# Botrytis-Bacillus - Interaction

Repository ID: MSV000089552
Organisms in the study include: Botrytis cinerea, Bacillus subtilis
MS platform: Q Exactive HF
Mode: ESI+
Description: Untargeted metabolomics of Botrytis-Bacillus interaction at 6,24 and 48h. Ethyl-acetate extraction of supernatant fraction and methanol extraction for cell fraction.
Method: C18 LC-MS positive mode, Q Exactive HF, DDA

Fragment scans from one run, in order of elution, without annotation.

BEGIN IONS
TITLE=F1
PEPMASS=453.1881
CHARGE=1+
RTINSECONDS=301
50.905 2
69.915 3
107.086 3
218.902 18
311.146 4
320.093 3
453.186 100
END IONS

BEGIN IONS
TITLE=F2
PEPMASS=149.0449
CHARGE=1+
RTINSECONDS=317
65.039 18
73.047 30
75.027 21
91.058 100
93.037 34
93.070 11
114.072 10
121.029 59
121.038 12
149.045 43
END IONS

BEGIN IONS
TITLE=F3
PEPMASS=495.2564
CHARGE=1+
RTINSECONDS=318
55.027 5
135.043 5
220.792 20
221.080 4
295.115 45
303.335 6
318.134 5
325.126 7
421.218 5
495.256 100
END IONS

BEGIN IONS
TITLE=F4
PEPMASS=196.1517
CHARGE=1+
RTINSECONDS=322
61.011 6
73.047 4
79.022 6
81.070 14
91.058 100
93.037 7
105.074 14
107.053 14
173.136 34
196.151 4
END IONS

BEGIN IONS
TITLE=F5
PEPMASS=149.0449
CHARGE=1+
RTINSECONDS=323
65.039 31
73.047 43
75.027 23
91.058 100
93.037 36
97.092 11
105.034 18
121.029 81
149.045 44
END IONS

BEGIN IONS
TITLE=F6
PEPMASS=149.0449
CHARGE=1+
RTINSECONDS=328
65.039 30
73.047 24
75.027 24
91.058 100
93.037 45
121.028 80
121.039 25
121.066 16
149.044 68
END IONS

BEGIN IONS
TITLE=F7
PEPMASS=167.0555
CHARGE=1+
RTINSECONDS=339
69.070 37
83.013 87
95.086 55
107.086 77
121.101 67
125.096 100
125.106 38
167.056 42
END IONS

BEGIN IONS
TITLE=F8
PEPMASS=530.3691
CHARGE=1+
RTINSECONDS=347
57.071 14
74.097 100
141.989 5
172.995 5
221.228 19
303.318 7
END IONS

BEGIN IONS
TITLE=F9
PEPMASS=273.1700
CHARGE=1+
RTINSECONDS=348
151.024 10
155.019 19
169.035 76
171.014 63
181.071 11
183.051 10
197.066 100
199.045 36
209.102 30
225.097 93
END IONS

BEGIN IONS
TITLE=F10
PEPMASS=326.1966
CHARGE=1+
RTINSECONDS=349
153.004 10
155.019 19
171.014 100
221.103 13
237.097 38
303.181 23
END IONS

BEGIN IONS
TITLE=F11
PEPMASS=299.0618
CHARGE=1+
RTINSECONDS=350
57.071 37
95.049 6
159.021 100
187.051 11
215.084 23
220.796 19
243.115 20
281.055 6
285.027 12
299.062 11
END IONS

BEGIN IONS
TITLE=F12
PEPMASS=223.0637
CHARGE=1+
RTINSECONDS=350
57.071 23
73.047 10
91.058 28
107.865 7
149.023 100
183.911 8
209.013 10
223.064 30
END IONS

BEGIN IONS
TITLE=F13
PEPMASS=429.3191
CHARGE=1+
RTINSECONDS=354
100.076 2
133.065 17
217.774 4
217.800 12
303.336 3
398.951 2
429.319 100
END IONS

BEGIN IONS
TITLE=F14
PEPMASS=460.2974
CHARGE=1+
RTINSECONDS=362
57.071 13
74.097 100
275.083 27
331.146 38
387.208 9
END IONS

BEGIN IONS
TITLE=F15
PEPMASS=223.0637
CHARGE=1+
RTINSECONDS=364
63.976 13
69.071 13
85.882 13
91.058 27
192.794 13
207.033 16
209.011 22
218.184 24
218.209 100
223.063 49
END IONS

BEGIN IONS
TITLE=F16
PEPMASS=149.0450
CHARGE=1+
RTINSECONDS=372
61.032 36
65.039 36
73.047 35
91.058 100
121.029 88
END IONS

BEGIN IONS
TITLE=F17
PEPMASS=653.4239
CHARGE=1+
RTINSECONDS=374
89.060 6
105.115 2
309.279 11
310.281 16
440.122 2
653.423 100
END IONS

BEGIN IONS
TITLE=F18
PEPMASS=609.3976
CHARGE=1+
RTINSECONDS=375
89.060 9
302.058 5
303.315 5
309.279 16
310.283 34
387.727 4
602.580 5
609.398 100
END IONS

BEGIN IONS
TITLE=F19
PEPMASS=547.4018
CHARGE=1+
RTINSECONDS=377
57.071 12
69.070 4
74.097 100
81.070 5
95.086 5
217.862 29
306.125 9
309.278 59
362.187 23
418.251 9
END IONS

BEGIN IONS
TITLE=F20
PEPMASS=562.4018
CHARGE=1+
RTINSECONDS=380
57.071 14
74.097 100
321.124 6
377.189 11
433.249 15
489.311 10
END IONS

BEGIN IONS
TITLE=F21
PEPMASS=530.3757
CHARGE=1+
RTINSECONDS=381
57.071 10
74.097 100
345.161 12
401.224 30
457.286 7
END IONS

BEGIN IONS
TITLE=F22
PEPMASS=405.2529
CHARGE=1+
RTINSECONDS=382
103.081 5
276.850 6
293.093 6
293.128 100
342.005 6
383.391 6
405.251 23
END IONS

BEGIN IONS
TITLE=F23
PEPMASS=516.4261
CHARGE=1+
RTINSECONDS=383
57.070 13
74.097 100
END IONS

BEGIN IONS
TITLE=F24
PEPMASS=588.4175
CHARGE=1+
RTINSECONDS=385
57.071 13
74.097 100
291.078 5
347.140 7
403.203 11
459.267 6
END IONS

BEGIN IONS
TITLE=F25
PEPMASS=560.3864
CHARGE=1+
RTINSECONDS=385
57.071 11
74.097 4
197.036 8
218.137 14
218.163 5
291.078 33
347.141 51
403.203 100
459.266 51
515.328 14
END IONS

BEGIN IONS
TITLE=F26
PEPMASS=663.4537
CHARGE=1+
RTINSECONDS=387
55.028 4
57.071 27
327.078 43
383.141 53
439.203 62
495.266 100
551.329 41
607.390 9
END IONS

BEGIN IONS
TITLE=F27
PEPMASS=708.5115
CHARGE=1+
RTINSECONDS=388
57.071 16
327.078 22
383.141 42
439.203 62
495.266 100
551.328 57
607.391 36
663.457 10
END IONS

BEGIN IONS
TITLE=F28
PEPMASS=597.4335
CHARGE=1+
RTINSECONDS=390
126.900 7
164.129 5
182.972 7
218.053 40
218.080 20
285.997 7
303.316 8
303.349 6
584.410 6
597.434 100
END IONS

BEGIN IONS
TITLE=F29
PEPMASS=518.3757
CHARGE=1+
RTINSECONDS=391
57.071 7
249.067 20
305.129 45
361.192 100
417.255 47
473.319 13
END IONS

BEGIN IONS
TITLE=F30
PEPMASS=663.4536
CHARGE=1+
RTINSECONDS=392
57.071 26
327.078 43
383.141 55
439.203 70
495.266 100
551.328 37
607.389 9
END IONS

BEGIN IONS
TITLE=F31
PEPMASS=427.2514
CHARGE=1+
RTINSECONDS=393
197.012 27
198.991 24
213.006 40
214.986 62
229.001 100
232.996 33
247.012 37
265.074 25
281.069 21
427.251 49
END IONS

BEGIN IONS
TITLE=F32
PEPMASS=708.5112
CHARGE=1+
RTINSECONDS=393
57.071 11
217.971 13
217.998 8
327.077 20
383.141 38
439.203 54
495.266 100
551.329 55
607.392 33
663.451 8
END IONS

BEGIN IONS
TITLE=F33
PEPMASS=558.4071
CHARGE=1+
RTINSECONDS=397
57.071 8
218.040 15
289.099 10
345.161 33
401.224 52
457.286 100
513.349 32
END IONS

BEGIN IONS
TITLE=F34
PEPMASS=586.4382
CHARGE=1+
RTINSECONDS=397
57.071 13
74.097 100
218.894 7
345.161 9
401.224 20
457.287 40
513.350 14
END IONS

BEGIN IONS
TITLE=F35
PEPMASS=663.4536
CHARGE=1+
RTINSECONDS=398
55.028 6
57.070 31
201.882 5
220.127 24
327.079 34
383.141 44
439.204 64
495.265 100
551.330 39
607.386 8
END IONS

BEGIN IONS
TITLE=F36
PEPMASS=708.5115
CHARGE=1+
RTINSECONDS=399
57.070 23
224.906 18
277.341 7
327.077 17
383.141 40
439.204 68
495.266 100
551.328 55
607.389 41
663.451 10
END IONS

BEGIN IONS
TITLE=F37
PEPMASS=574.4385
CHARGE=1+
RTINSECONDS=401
57.071 13
61.976 4
69.934 4
74.097 100
277.098 9
333.161 18
389.223 43
445.286 14
501.352 6
END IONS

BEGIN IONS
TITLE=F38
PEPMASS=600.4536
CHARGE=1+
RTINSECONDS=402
54.897 5
56.932 5
57.071 13
74.097 100
142.000 6
269.954 7
359.175 23
415.239 25
471.302 50
527.359 15
END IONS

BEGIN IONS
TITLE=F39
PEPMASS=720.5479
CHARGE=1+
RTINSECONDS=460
57.071 11
74.097 58
318.891 6
423.208 23
472.768 7
479.272 55
535.333 100
591.396 47
637.799 6
647.458 33
END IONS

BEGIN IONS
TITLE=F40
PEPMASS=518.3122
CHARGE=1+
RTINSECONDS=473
57.071 7
74.097 31
202.962 98
218.068 16
218.104 31
218.131 7
220.973 100
303.324 10
333.098 24
445.214 9
END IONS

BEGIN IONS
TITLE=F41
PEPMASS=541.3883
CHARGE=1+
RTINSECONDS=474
57.071 7
74.097 100
217.956 14
217.989 10
218.010 10
218.030 5
END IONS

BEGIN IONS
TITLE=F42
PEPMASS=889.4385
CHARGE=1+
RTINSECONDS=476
62.982 7
192.774 6
198.965 52
218.129 59
242.954 23
303.328 13
311.089 22
355.079 35
432.861 7
467.204 100
END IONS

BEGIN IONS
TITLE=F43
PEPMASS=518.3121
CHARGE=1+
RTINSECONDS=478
57.071 11
74.097 35
202.962 85
218.034 5
218.059 8
218.092 24
218.121 5
220.973 100
235.131 7
333.099 23
END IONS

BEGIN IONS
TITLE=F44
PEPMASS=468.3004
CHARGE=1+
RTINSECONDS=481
62.982 54
96.931 9
198.965 100
199.967 31
242.955 48
243.956 16
311.088 29
312.093 41
355.078 39
356.084 67
END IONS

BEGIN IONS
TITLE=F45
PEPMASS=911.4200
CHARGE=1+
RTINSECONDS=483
198.964 30
242.954 13
311.089 22
320.183 5
355.079 30
467.205 100
END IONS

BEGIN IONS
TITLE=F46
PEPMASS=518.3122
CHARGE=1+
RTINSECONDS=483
57.070 9
71.086 8
74.097 29
202.962 84
218.091 27
218.123 8
218.847 11
218.867 11
220.973 100
333.097 22
END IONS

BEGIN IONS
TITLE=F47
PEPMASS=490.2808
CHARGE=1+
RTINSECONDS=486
124.909 6
202.962 100
218.238 7
218.270 33
220.973 91
222.792 9
222.812 10
333.097 16
402.784 5
END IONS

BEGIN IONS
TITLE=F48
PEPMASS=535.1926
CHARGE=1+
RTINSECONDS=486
51.081 5
62.982 7
90.026 5
198.965 43
242.953 20
242.981 6
303.332 16
311.089 24
355.079 46
467.204 100
END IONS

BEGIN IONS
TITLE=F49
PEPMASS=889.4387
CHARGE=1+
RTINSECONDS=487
62.983 9
198.965 42
242.954 16
303.340 6
311.089 22
355.080 33
467.205 100
END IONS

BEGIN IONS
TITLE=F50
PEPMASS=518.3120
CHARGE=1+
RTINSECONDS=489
57.071 11
71.086 5
74.097 36
202.962 89
220.948 4
220.973 100
333.097 23
445.222 7
END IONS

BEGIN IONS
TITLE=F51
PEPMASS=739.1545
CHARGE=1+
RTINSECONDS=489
198.963 18
242.955 10
311.090 13
355.080 23
467.205 100
END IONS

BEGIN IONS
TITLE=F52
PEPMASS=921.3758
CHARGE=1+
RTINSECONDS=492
248.913 67
262.892 22
291.895 17
292.902 51
361.039 29
405.027 17
454.864 100
472.874 31
566.991 28
584.999 33
END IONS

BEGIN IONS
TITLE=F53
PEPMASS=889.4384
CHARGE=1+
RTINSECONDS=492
62.982 8
198.965 32
242.955 15
311.090 19
355.080 35
467.205 100
END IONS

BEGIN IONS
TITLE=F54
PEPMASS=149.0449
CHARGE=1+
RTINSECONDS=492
73.048 35
75.027 32
76.973 22
91.058 100
93.037 42
98.074 22
121.029 92
121.038 22
149.045 50
END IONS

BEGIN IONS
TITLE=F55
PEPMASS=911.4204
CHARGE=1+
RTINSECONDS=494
198.965 33
242.955 14
311.090 18
355.079 33
467.205 100
END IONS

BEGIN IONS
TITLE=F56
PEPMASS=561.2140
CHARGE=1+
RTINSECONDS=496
102.969 16
146.958 19
159.031 25
164.969 17
169.975 34
187.985 26
192.963 35
228.931 100
251.946 28
313.946 18
END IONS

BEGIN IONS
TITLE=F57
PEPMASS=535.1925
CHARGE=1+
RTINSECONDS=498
51.910 5
62.982 11
198.965 38
222.760 8
222.783 5
242.954 16
311.090 25
355.081 34
467.205 100
END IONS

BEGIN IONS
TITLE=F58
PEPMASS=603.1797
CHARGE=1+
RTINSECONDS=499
62.982 11
101.946 4
198.965 39
242.954 17
311.090 17
355.079 37
467.205 100
END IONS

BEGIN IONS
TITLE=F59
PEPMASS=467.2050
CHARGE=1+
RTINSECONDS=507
62.982 29
81.867 6
94.092 5
117.083 6
198.965 79
224.886 10
242.955 31
311.088 41
355.078 64
467.206 100
END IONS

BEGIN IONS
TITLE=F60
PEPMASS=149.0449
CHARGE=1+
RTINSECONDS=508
73.047 35
90.948 16
91.058 100
93.037 41
113.963 23
121.028 48
131.974 22
139.151 16
143.928 19
149.044 54
END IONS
